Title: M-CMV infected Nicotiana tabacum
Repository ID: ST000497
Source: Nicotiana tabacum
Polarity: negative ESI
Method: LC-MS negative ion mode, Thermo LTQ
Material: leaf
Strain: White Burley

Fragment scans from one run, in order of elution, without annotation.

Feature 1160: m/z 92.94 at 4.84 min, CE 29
strong (>30%): 92.76

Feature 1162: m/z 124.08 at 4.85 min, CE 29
strong (>30%): 123.80 61.75 79.62
medium (5-30%): 90.80 104.92 79.00 92.86 91.81 96.82 59.69 78.13 103.98
weak (<5%): 105.80

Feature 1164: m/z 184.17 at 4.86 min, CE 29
strong (>30%): 165.90 164.89 88.94 146.08 138.89
medium (5-30%): 120.91 140.91 147.06 123.06 115.84 132.97 145.25 123.98 91.80 139.89 90.82 114.84 68.84

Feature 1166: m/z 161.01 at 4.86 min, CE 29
strong (>30%): 130.81 132.85 116.87 88.81 100.83
medium (5-30%): 112.81 72.71 96.71 114.98 161.02 142.78 58.71 132.25 84.81 102.91 116.05 86.75 98.86

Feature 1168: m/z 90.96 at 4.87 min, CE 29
strong (>30%): 90.77
weak (<5%): 59.90

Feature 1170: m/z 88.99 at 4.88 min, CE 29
strong (>30%): 88.84
weak (<5%): 74.87

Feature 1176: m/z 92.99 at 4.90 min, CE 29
strong (>30%): 92.72
weak (<5%): 72.89 60.05

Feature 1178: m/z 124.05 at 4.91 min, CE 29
strong (>30%): 123.84 61.75 79.46
medium (5-30%): 90.72 104.73 96.77 103.81 92.87 105.83

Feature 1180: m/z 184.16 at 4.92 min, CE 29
strong (>30%): 166.01 164.87 88.82 146.00 140.92 120.94
medium (5-30%): 146.94 139.17 123.94 123.00 153.98 91.82 90.72 144.93 154.99 132.97 87.89 68.75

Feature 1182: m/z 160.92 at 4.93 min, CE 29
strong (>30%): 132.70 130.93 116.68 112.93 100.80 96.83 88.84 72.69 160.93
medium (5-30%): 142.87 130.23 58.70 114.85 84.74 82.79 86.75 98.85 70.71

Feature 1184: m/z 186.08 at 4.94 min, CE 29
strong (>30%): 166.95 123.77 166.07 147.79 146.97 167.95 124.87
medium (5-30%): 91.86 90.87 145.72 121.71 149.00 115.88 122.85 116.97 141.02 89.83 92.92

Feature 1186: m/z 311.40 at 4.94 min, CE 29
strong (>30%): 293.23 292.16
medium (5-30%): 294.27 248.20 183.00 241.04 171.09 275.15

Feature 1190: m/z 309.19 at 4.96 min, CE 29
strong (>30%): 291.20 247.19
medium (5-30%): 292.22 265.19 170.99 248.21 155.05 193.10

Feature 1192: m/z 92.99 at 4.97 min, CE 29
strong (>30%): 92.77
weak (<5%): 72.88 71.93

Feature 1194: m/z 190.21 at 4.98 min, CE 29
strong (>30%): 190.11
medium (5-30%): 189.09

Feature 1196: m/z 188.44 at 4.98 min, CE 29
strong (>30%): 169.21 124.90 144.92 126.01 170.16
medium (5-30%): 143.95 111.03 168.31 96.64 163.13 146.96 156.74 167.17 128.00 143.07 115.91 56.70 153.88

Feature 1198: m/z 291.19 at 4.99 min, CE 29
strong (>30%): 273.13 164.99 247.19
medium (5-30%): 274.07
weak (<5%): 248.28

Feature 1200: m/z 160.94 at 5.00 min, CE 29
strong (>30%): 130.89 132.84 116.91 160.67 96.80 100.77
medium (5-30%): 88.76 72.82 112.85 84.83 58.84 114.71 142.78 82.80 98.78 102.73 141.68 129.94

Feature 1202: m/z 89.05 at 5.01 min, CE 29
strong (>30%): 88.78
weak (<5%): 70.73 74.90

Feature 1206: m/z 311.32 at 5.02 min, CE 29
strong (>30%): 293.28 195.14 292.68
medium (5-30%): 171.03 294.09 275.17 200.97 210.88 196.20 197.19
weak (<5%): 249.21 242.28

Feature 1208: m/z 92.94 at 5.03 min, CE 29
strong (>30%): 92.72
weak (<5%): 59.96

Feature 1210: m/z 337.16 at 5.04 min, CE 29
strong (>30%): 140.90 122.81 319.12
medium (5-30%): 124.88 194.96
weak (<5%): 104.93

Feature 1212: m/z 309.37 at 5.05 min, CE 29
strong (>30%): 291.20 187.08
medium (5-30%): 209.01 292.24 263.23 245.16 188.14 262.38
weak (<5%): 264.27 141.00

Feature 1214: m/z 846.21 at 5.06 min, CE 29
strong (>30%): 784.56 725.61 699.62
medium (5-30%): 726.66 769.56

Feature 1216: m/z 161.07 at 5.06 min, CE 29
strong (>30%): 130.80 132.77 116.70 100.79 96.84 88.85
medium (5-30%): 72.77 112.88 161.00 142.88 84.72 58.67 82.80 114.84 129.89 98.89 102.78 132.12

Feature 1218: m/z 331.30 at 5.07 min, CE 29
strong (>30%): 313.33
medium (5-30%): 331.24 314.35

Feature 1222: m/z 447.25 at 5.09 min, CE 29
strong (>30%): 447.23
medium (5-30%): 417.14 148.83 347.09 418.17
weak (<5%): 158.77 432.24 267.12 348.22 178.92 240.95 359.31 431.21 314.29 433.24 428.36 149.91

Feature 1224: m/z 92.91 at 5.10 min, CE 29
strong (>30%): 92.79
weak (<5%): 73.87 72.90 61.91

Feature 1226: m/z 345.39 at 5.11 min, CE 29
strong (>30%): 313.30 331.28
medium (5-30%): 314.33 332.29
weak (<5%): 327.19

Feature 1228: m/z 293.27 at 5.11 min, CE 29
strong (>30%): 275.06
medium (5-30%): 170.99 236.08 235.24 185.09 249.18 210.98
weak (<5%): 221.17 276.09 186.08

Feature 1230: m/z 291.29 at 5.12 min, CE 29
strong (>30%): 185.04 273.03
medium (5-30%): 247.19 196.97 274.16 171.02 185.99 124.81 209.00 193.14 289.21
weak (<5%): 275.06

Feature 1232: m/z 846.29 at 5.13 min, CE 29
strong (>30%): 725.45 784.57 699.59
medium (5-30%): 726.56 769.53

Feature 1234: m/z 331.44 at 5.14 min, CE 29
strong (>30%): 313.31
medium (5-30%): 331.24 314.32

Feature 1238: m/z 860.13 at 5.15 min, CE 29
strong (>30%): 784.69 725.57 699.66
medium (5-30%): 769.62 726.72 798.41

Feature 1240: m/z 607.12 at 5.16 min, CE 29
strong (>30%): 523.27 537.05 564.99
medium (5-30%): 547.09 519.02

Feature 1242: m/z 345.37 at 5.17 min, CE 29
strong (>30%): 313.31 331.21
medium (5-30%): 314.34 332.25

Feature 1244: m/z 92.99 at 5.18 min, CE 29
strong (>30%): 92.82
weak (<5%): 62.06 58.96

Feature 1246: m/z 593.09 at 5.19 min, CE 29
strong (>30%): 509.09
medium (5-30%): 491.08
weak (<5%): 551.26

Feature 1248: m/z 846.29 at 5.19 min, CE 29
strong (>30%): 725.50 784.53 699.52
medium (5-30%): 726.56 769.68

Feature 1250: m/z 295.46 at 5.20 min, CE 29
strong (>30%): 277.13 171.04
medium (5-30%): 278.14 172.09

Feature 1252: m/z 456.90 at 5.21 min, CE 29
strong (>30%): 412.72 395.34
medium (5-30%): 295.37 437.44 438.28 424.38 397.24 215.54 242.13 413.69 153.06 381.47 385.18 439.31 249.86 311.99 403.40 419.28

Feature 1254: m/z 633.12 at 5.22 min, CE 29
strong (>30%): 549.06 550.94
medium (5-30%): 591.06 572.90 467.12

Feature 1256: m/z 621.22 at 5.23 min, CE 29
strong (>30%): 537.03
medium (5-30%): 579.13 551.11 561.06 519.19
weak (<5%): 477.22

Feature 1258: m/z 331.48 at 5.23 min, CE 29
strong (>30%): 313.20
medium (5-30%): 331.29 314.22

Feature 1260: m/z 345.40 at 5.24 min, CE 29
strong (>30%): 313.26 331.32
medium (5-30%): 314.21 332.39

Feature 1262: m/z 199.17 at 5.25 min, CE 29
strong (>30%): 199.10
weak (<5%): 180.89 182.91

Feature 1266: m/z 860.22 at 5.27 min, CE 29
strong (>30%): 784.53 725.56 699.56
medium (5-30%): 726.56 769.49 798.67

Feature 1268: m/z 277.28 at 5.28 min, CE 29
strong (>30%): 233.14
medium (5-30%): 234.09

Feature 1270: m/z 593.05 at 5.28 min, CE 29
strong (>30%): 550.98 509.14
weak (<5%): 467.11 533.06

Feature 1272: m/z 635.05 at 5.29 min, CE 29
strong (>30%): 551.01
medium (5-30%): 593.25
weak (<5%): 533.18 575.05

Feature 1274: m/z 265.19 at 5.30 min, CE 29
strong (>30%): 96.85
weak (<5%): 221.21

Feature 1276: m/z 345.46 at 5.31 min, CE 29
strong (>30%): 313.32 331.24
medium (5-30%): 314.33 332.28

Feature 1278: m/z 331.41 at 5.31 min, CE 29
strong (>30%): 313.31
medium (5-30%): 331.36 314.28

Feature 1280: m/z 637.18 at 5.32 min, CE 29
strong (>30%): 551.07 552.05
medium (5-30%): 593.15 533.08 594.20 574.96 534.06
weak (<5%): 576.07

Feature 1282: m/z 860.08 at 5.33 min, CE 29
strong (>30%): 784.68 725.59 699.58
medium (5-30%): 581.48 726.64 283.25 798.51 815.33 419.34 841.43 599.39 697.51 770.66 784.05 311.30
weak (<5%): 769.56 621.29 728.79

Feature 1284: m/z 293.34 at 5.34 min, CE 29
strong (>30%): 245.04 247.14 236.10
medium (5-30%): 191.04 275.15 138.94 246.17 153.03 221.02 248.20 203.02 229.17 189.14 224.20 231.13
weak (<5%): 137.03 127.03 192.10

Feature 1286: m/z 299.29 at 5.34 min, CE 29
strong (>30%): 280.25 281.28 172.07 171.08 253.17
medium (5-30%): 254.16 227.19 255.22 282.13 299.30 157.13 297.31 155.08 282.99 156.16 296.24 173.09
weak (<5%): 284.13

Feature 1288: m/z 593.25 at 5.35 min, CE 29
strong (>30%): 551.10 509.05

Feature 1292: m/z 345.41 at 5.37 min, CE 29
strong (>30%): 313.34 331.23
medium (5-30%): 314.32 332.27

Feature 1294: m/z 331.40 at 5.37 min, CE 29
strong (>30%): 313.23
medium (5-30%): 331.38 314.27

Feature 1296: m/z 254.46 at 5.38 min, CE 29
strong (>30%): 254.35
medium (5-30%): 234.26 235.29
weak (<5%): 233.41 210.96 237.11 222.07 208.81

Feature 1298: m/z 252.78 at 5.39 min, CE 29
strong (>30%): 233.28 251.23
medium (5-30%): 232.61 231.26

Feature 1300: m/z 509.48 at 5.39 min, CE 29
strong (>30%): 253.31 254.34

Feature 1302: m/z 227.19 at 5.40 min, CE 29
strong (>30%): 227.10
weak (<5%): 209.24 208.18

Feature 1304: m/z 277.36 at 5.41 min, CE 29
strong (>30%): 233.21 275.17
medium (5-30%): 259.19 234.24 178.99 260.28

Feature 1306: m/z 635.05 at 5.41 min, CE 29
strong (>30%): 593.09 551.08
medium (5-30%): 509.22

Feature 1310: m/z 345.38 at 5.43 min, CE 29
strong (>30%): 313.32 331.23
medium (5-30%): 314.32 332.22

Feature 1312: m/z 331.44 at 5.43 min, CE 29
strong (>30%): 313.38
medium (5-30%): 331.30 314.36

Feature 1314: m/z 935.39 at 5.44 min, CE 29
strong (>30%): 657.06 379.08 675.27
medium (5-30%): 397.18 277.27

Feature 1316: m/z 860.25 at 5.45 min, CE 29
strong (>30%): 725.50 784.64 699.41
medium (5-30%): 769.75 783.90 726.57 798.72 697.98
weak (<5%): 769.09 728.83

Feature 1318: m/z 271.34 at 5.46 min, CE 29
strong (>30%): 225.14
medium (5-30%): 226.16

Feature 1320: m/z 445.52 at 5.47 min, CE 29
strong (>30%): 313.31 415.34
medium (5-30%): 314.33 331.31 427.30 191.01 416.33 295.32 428.42
weak (<5%): 332.26

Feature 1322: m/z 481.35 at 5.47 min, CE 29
strong (>30%): 409.35
medium (5-30%): 245.03
weak (<5%): 410.33

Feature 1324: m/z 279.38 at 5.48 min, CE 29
strong (>30%): 261.13
medium (5-30%): 262.22
weak (<5%): 259.11 279.18
